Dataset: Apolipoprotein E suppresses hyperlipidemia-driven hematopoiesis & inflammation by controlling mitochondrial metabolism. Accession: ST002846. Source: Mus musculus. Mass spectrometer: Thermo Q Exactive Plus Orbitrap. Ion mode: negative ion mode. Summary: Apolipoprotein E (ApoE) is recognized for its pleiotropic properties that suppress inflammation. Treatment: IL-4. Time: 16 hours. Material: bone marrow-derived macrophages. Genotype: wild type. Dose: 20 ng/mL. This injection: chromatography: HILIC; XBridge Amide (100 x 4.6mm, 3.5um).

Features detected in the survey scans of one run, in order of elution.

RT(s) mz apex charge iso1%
528 124.059 1.4e6 - -
528 125.005 1.3e6 - -
529 286.978 2.2e7 1 3
529 226.013 3.0e6 - -
529 124.002 2.9e6 - -
529 125.007 2.9e6 - -
529 384.956 2.4e6 - -
529 124.151 2.2e6 - -
529 88.041 2.2e6 - -
529 146.046 1.7e6 - -
529 449.949 1.5e6 - -
531 124.008 4.7e8 1 0
531 128.035 6.7e7 1 6
531 125.011 9.7e6 - -
531 249.022 7.5e6 1 4
531 303.988 3.2e6 - -
531 291.007 2.6e6 - -
531 79.957 2.1e6 - -
531 114.056 2.1e6 - -
531 265.075 2.0e6 - -
531 310.115 1.4e6 - -
532 271.004 1.3e7 1 3
532 181.966 8.4e6 - -
532 238.994 3.7e6 - -
532 275.032 3.2e6 - -
532 353.008 2.8e6 - -
532 183.963 2.7e6 - -
532 185.994 1.4e6 - -
532 123.956 1.4e6 3 18
534 206.011 5.9e7 1 4
534 288.014 1.9e7 1 6
534 370.017 1.6e7 1 9
534 210.039 1.2e7 1 9
534 320.998 4.6e6 1 10
534 292.042 3.5e6 1 11
534 403.001 3.4e6 1 12
534 141.010 2.5e6 - -
534 374.045 2.4e6 - -
534 435.011 2.4e6 - -
534 485.004 2.4e6 1 19
534 124.003 2.2e6 - -
534 141.062 2.1e6 - -
534 456.048 1.7e6 - -
534 345.973 1.6e6 - -
534 92.928 1.4e6 - -
536 116.973 3.5e7 1 2
536 181.072 2.5e7 1 6
536 452.020 9.0e6 1 11
536 127.001 6.0e6 - -
536 534.023 5.0e6 1 17
536 198.976 4.9e6 - -
536 616.029 4.3e6 1 15
536 698.034 2.6e6 - -
536 171.028 2.4e6 - -
536 306.087 2.0e6 - -
536 780.039 1.7e6 - -
536 200.973 1.4e6 - -
536 241.093 1.4e6 - -
536 304.071 1.3e6 - -
537 280.979 8.7e6 1 7
537 362.982 8.1e6 1 8
537 141.011 5.3e6 - -
537 141.080 2.3e6 - -
539 444.986 4.8e6 1 13
539 526.988 3.5e6 1 14
539 608.992 2.3e6 1 18
539 140.953 1.6e6 - -
539 373.011 1.4e6 - -
539 690.999 1.4e6 - -
542 127.001 5.4e6 1 4
542 141.008 1.3e6 - -
544 140.973 2.1e6 - -
544 141.035 1.4e6 - -
544 180.060 1.3e6 - -
545 215.033 2.0e6 - -
547 89.025 9.3e6 - -
547 321.081 4.5e6 1 13
549 223.020 1.7e8 - -
549 179.056 2.3e7 - -
549 306.027 1.8e7 - -
549 119.035 8.6e6 - -
549 239.078 7.6e6 1 10
549 553.037 2.8e6 - -
549 141.080 2.5e6 - -
549 113.025 1.9e6 - -
549 101.024 1.7e6 - -
549 70.340 1.4e6 - -
549 717.048 1.3e6 - -
550 141.011 5.9e6 - -
550 161.046 2.9e6 - -
550 71.014 1.4e6 - -
552 141.037 1.6e6 - -
555 141.191 4.8e6 - -
555 756.549 1.5e6 - -
557 633.039 4.1e7 1 17
557 715.043 2.5e7 1 20
557 552.036 1.1e7 - -
557 838.051 2.7e6 - -
557 140.971 2.2e6 - -
557 135.030 1.5e6 - -
557 305.005 1.4e6 - -
558 305.024 2.0e8 - -
558 307.028 3.7e6 - -
558 60.017 3.4e6 - -
560 141.022 4.4e6 - -
560 140.953 2.2e6 - -
562 551.032 6.7e7 - -
562 879.052 4.1e6 - -
562 471.035 3.3e6 1 17
562 61.228 2.6e6 - -
562 225.024 2.2e6 - -
563 798.051 2.0e6 - -
565 141.038 1.4e6 - -
567 141.011 6.0e6 - -
567 143.021 5.6e6 - -
567 60.017 3.6e6 - -
568 756.047 3.4e6 1 19
570 635.044 2.0e6 - -
571 387.027 1.6e8 1 11
571 469.030 1.0e8 1 13
571 141.064 1.8e6 - -
571 70.340 1.3e6 - -
573 797.048 8.8e6 - -
573 140.956 2.0e6 - -
575 60.017 3.4e6 - -
581 88.041 3.9e6 - -
581 108.013 3.3e6 - -
581 141.079 2.5e6 - -
584 141.011 5.8e6 - -
584 567.008 3.0e6 - -
584 518.028 1.4e6 1 18
586 190.016 7.8e6 1 5
586 403.001 4.2e6 - -
586 140.842 3.5e6 - -
586 354.022 2.5e6 1 13
586 649.012 2.5e6 - -
586 272.019 2.0e6 - -
586 436.026 1.7e6 1 21
588 170.044 1.5e7 1 5
588 119.035 5.9e6 - -
588 286.061 5.1e6 1 9
588 308.043 1.3e6 - -
589 334.050 3.9e6 1 9
589 485.004 3.8e6 1 15
589 416.054 3.2e6 1 16
589 252.047 3.1e6 1 8
589 580.061 1.9e6 1 18
589 130.062 1.9e6 - -
589 662.065 1.6e6 1 23
591 88.041 9.8e6 1 3
591 212.066 5.4e6 1 9
591 141.012 5.2e6 - -
591 320.998 3.7e6 - -
591 498.056 2.4e6 - -
591 376.072 2.0e6 1 12
591 294.069 1.9e6 - -
591 458.075 1.6e6 1 13
591 731.017 1.3e6 1 23
594 118.051 6.2e6 1 5
596 119.035 6.2e6 - -
596 282.058 2.3e6 - -
598 200.054 1.2e7 1 7
598 364.061 1.8e6 1 10
598 446.064 1.5e6 - -
599 156.991 3.7e6 - -
599 127.001 2.4e6 - -
599 140.972 2.2e6 - -
601 141.017 8.0e8 1 4
601 116.973 1.1e7 - -
601 124.002 1.9e6 - -
602 60.017 3.8e6 - -
604 140.971 1.8e6 - -
606 119.035 6.9e6 - -
609 140.844 1.6e6 - -
611 141.011 5.6e6 - -
612 141.026 1.5e6 - -
614 60.017 3.6e6 - -
615 141.023 5.9e6 - -
617 170.044 4.9e6 - -
617 402.038 1.5e6 - -
617 334.050 1.4e6 - -
617 416.053 1.4e6 - -
619 156.028 3.5e6 - -
619 141.081 2.2e6 - -
619 141.062 2.2e6 - -
619 74.025 1.8e6 - -
619 320.034 1.6e6 - -
620 88.041 5.2e6 - -
622 224.024 1.2e7 - -
622 119.035 7.3e6 - -
624 116.973 7.6e6 - -
625 141.037 1.3e6 - -
627 473.075 6.9e6 1 15
627 637.084 3.4e6 1 20
627 719.088 2.5e6 1 19
627 141.079 2.4e6 - -
627 140.971 1.9e6 - -
629 227.065 3.4e7 1 7
629 145.062 3.3e7 1 6
629 309.068 1.2e7 1 10
